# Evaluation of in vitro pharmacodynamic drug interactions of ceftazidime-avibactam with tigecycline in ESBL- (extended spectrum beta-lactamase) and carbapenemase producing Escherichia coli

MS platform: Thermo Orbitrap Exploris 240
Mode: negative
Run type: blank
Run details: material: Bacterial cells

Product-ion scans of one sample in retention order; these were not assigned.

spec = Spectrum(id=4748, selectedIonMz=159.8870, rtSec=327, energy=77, moz=np.array([41.675, 42.439, 50.237, 50.577, 53.413, 55.745, 61.988, 68.090, 129.478, 138.461, 159.887]), y=np.array([43, 46, 43, 49, 44, 41, 999, 50, 46, 49, 178]))

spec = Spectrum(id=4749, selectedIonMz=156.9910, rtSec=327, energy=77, moz=np.array([59.014, 62.509, 112.923]), y=np.array([999, 67, 631]))

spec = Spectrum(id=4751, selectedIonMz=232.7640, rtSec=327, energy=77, moz=np.array([132.868, 134.866, 232.764]), y=np.array([690, 999, 113]))

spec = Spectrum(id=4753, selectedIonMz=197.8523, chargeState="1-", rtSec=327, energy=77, moz=np.array([45.994, 61.988, 197.853]), y=np.array([37, 999, 35]))

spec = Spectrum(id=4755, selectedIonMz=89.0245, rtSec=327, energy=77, moz=np.array([43.019, 89.024]), y=np.array([390, 999]))

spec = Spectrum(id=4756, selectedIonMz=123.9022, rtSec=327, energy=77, moz=np.array([41.015, 81.914, 94.030, 123.902]), y=np.array([51, 23, 33, 999]))

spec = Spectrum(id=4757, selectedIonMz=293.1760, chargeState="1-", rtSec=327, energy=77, moz=np.array([127.871, 140.111, 145.887, 151.941, 159.062, 220.147, 221.155, 236.106]), y=np.array([74, 74, 76, 86, 75, 573, 999, 466]))

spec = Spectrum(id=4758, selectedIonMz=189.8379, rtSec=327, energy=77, moz=np.array([44.792, 57.964, 69.828, 88.152, 123.902, 125.900]), y=np.array([67, 66, 65, 60, 535, 999]))

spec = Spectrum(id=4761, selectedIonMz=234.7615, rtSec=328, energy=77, moz=np.array([59.014, 132.868, 134.866, 136.863, 234.761]), y=np.array([49, 177, 999, 470, 80]))

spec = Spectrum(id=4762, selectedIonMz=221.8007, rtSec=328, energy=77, moz=np.array([123.902, 221.801]), y=np.array([999, 106]))

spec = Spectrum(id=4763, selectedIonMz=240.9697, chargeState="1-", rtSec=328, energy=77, moz=np.array([59.014]), y=np.array([999]))

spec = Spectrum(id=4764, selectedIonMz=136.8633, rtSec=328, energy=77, moz=np.array([59.014, 84.019, 92.977, 136.863]), y=np.array([35, 12, 25, 999]))

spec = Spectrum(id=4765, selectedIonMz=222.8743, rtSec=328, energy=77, moz=np.array([61.988, 123.903, 124.906, 125.900]), y=np.array([999, 91, 37, 102]))

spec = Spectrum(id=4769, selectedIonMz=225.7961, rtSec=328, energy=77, moz=np.array([61.988, 103.957, 123.902, 125.900, 127.897, 225.796]), y=np.array([32, 25, 250, 999, 242, 254]))

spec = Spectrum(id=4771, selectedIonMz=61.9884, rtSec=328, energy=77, moz=np.array([45.994, 61.988]), y=np.array([79, 999]))

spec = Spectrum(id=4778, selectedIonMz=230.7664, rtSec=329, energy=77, moz=np.array([132.868, 230.766]), y=np.array([999, 69]))

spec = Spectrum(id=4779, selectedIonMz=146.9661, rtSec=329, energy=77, moz=np.array([45.993, 61.988]), y=np.array([48, 999]))

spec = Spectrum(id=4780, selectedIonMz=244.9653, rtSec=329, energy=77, moz=np.array([59.014, 75.712, 76.306, 92.233, 123.902, 146.909]), y=np.array([999, 29, 27, 22, 45, 54]))

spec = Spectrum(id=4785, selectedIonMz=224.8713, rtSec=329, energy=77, moz=np.array([61.988, 83.025, 101.020, 124.906, 125.900, 126.904]), y=np.array([999, 33, 30, 45, 85, 56]))

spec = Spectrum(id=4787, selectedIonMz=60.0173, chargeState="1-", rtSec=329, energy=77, moz=np.array([60.017]), y=np.array([999]))

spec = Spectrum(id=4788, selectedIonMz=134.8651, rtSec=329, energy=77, moz=np.array([134.839, 134.866]), y=np.array([6, 999]))

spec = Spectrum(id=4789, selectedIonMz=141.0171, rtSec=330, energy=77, moz=np.array([59.014]), y=np.array([999]))

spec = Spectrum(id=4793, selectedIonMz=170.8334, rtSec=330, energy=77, moz=np.array([50.865, 70.622, 85.043, 170.834]), y=np.array([292, 289, 275, 999]))

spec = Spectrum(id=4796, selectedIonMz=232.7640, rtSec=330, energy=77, moz=np.array([132.868, 134.866, 232.764]), y=np.array([730, 999, 116]))

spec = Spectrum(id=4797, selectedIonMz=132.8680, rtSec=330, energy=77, moz=np.array([132.841, 132.868]), y=np.array([6, 999]))

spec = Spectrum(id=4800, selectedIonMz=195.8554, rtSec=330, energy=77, moz=np.array([45.994, 61.988, 195.855]), y=np.array([51, 999, 26]))

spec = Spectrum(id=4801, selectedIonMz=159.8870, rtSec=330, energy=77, moz=np.array([56.182, 58.858, 61.988, 68.059, 123.445, 124.486, 159.887]), y=np.array([44, 46, 999, 39, 46, 43, 162]))

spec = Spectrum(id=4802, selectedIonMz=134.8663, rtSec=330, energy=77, moz=np.array([134.866, 134.893]), y=np.array([999, 6]))

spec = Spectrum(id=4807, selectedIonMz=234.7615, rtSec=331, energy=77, moz=np.array([59.014, 132.868, 134.866, 136.863, 234.761]), y=np.array([65, 163, 999, 460, 86]))

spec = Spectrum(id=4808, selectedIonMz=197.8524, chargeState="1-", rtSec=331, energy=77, moz=np.array([45.993, 61.988]), y=np.array([33, 999]))

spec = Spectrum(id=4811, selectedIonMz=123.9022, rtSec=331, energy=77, moz=np.array([41.015, 41.905, 123.902]), y=np.array([30, 25, 999]))

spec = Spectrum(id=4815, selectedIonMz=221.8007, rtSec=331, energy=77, moz=np.array([123.902, 221.801]), y=np.array([999, 183]))

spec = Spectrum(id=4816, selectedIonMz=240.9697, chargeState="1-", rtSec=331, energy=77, moz=np.array([59.014]), y=np.array([999]))

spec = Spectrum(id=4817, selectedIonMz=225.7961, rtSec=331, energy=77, moz=np.array([61.988, 123.902, 125.900, 127.897, 225.796]), y=np.array([32, 248, 999, 271, 271]))

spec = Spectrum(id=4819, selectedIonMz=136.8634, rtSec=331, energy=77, moz=np.array([40.907, 59.014, 74.901, 92.977, 93.054, 136.863]), y=np.array([11, 50, 14, 37, 10, 999]))

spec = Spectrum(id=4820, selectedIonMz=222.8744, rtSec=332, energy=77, moz=np.array([61.988, 123.902, 124.906, 125.900]), y=np.array([999, 113, 72, 84]))

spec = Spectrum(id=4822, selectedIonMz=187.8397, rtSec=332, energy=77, moz=np.array([48.297, 66.760, 110.883, 123.902, 144.805]), y=np.array([55, 58, 58, 999, 61]))

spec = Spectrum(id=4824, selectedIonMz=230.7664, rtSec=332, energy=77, moz=np.array([132.868, 230.767]), y=np.array([999, 72]))

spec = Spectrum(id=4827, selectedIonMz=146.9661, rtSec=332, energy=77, moz=np.array([45.993, 61.988]), y=np.array([41, 999]))

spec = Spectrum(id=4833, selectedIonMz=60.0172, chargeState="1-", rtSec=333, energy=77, moz=np.array([60.017]), y=np.array([999]))

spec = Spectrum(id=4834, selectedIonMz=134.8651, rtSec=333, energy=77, moz=np.array([134.838, 134.866]), y=np.array([7, 999]))

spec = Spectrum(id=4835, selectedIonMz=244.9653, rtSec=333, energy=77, moz=np.array([59.014, 123.902, 146.909]), y=np.array([999, 41, 47]))

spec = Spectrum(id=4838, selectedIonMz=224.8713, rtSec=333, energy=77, moz=np.array([61.988, 124.906, 125.900, 147.173, 224.873]), y=np.array([999, 74, 72, 35, 40]))

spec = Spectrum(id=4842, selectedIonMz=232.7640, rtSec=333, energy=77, moz=np.array([132.868, 134.865, 232.764]), y=np.array([729, 999, 123]))

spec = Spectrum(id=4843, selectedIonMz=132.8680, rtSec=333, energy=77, moz=np.array([132.868, 132.910]), y=np.array([999, 6]))

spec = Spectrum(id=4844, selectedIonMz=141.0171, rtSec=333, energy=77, moz=np.array([59.014]), y=np.array([999]))

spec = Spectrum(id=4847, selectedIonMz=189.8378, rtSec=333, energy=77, moz=np.array([56.810, 68.269, 82.731, 99.949, 123.902, 125.900]), y=np.array([67, 58, 60, 68, 598, 999]))

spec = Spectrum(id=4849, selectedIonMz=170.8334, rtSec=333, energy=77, moz=np.array([56.974, 157.186, 170.833]), y=np.array([240, 207, 999]))

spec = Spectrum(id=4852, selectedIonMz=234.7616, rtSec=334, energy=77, moz=np.array([59.014, 132.868, 134.866, 136.863, 234.761]), y=np.array([57, 175, 999, 446, 78]))

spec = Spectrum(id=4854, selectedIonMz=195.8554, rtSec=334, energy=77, moz=np.array([45.993, 61.988]), y=np.array([46, 999]))

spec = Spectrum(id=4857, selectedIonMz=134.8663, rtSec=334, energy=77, moz=np.array([134.866]), y=np.array([999]))

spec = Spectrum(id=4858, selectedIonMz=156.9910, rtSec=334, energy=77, moz=np.array([59.014, 112.923]), y=np.array([999, 626]))

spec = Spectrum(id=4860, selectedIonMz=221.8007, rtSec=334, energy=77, moz=np.array([123.902, 221.801]), y=np.array([999, 189]))

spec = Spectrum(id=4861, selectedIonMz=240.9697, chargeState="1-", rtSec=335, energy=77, moz=np.array([59.014]), y=np.array([999]))

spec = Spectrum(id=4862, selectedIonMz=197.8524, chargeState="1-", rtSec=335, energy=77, moz=np.array([45.994, 61.988, 197.853]), y=np.array([33, 999, 35]))

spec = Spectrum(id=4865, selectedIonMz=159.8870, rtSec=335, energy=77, moz=np.array([61.989, 62.958, 117.868, 159.887]), y=np.array([999, 46, 48, 159]))

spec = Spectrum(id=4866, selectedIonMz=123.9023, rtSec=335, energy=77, moz=np.array([41.015, 58.974, 120.011, 123.902]), y=np.array([45, 27, 25, 999]))

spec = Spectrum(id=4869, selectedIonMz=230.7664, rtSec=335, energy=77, moz=np.array([132.868, 230.767]), y=np.array([999, 67]))

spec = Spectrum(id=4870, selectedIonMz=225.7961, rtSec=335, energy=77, moz=np.array([61.989, 123.902, 125.900, 127.897, 225.796]), y=np.array([44, 233, 999, 257, 198]))

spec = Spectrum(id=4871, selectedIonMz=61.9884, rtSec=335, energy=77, moz=np.array([45.993, 61.988]), y=np.array([72, 999]))

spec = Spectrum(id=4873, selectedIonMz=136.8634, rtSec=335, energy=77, moz=np.array([59.014, 81.999, 92.977, 94.043, 136.863]), y=np.array([40, 12, 16, 12, 999]))

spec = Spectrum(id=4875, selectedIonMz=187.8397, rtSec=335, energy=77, moz=np.array([56.713, 59.702, 82.011, 95.484, 101.265, 110.420, 115.458, 123.902, 134.684, 178.052]), y=np.array([45, 44, 47, 54, 62, 46, 55, 999, 52, 46]))

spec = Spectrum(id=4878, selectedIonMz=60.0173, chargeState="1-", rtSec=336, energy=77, moz=np.array([60.017]), y=np.array([999]))
